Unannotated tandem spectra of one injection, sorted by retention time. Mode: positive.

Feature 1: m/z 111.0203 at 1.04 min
[57.9350, 3] [70.0653, 2] [78.9986, 2] [87.0041, 6] [88.0042, 80] [97.0095, 100] [100.0110, 3] [106.0148, 10]

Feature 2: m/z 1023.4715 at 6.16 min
[171.0932, 6] [481.1262, 6] [486.1504, 6] [495.1490, 8] [496.1564, 32] [497.1548, 13] [498.1487, 7] [555.1690, 47] [556.1702, 19] [557.1637, 11] [614.1801, 100] [615.1833, 82] [616.1789, 38] [617.1841, 10] [716.1252, 6] [829.2538, 6] [876.8170, 6] [903.2021, 6]

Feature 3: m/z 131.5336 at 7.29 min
[57.9351, 2] [69.0698, 4] [78.9988, 2] [86.0964, 100] [87.0043, 2] [88.0042, 68] [91.0696, 3] [97.0096, 80] [100.0138, 3] [106.0149, 9] [111.0203, 1] [115.9642, 20] [116.9722, 6]

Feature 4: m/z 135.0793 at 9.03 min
[80.0799, 6] [84.0319, 13] [93.0448, 100] [94.0527, 67] [135.0791, 78]

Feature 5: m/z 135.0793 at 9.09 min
[83.0239, 5] [84.0319, 12] [93.0448, 100] [94.0527, 64] [135.0793, 62]

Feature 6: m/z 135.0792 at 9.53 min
[67.0417, 2] [68.0370, 2] [69.0210, 2] [81.0448, 2] [82.0524, 2] [83.0239, 3] [84.0318, 16] [93.0447, 100] [94.0525, 54] [95.0602, 4] [108.0683, 2] [120.0559, 2] [135.0791, 48]

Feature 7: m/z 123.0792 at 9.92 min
[54.0340, 4] [81.0447, 11] [82.0525, 100] [96.0682, 21] [123.0798, 26]

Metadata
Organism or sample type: Mus musculus
MS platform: Q Exactive
Study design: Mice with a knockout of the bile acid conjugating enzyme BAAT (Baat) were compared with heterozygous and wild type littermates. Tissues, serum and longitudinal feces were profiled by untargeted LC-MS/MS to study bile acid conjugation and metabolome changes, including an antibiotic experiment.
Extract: 70% methanol
Material: blood serum
Dataset: BAAT knockout mouse metabolome
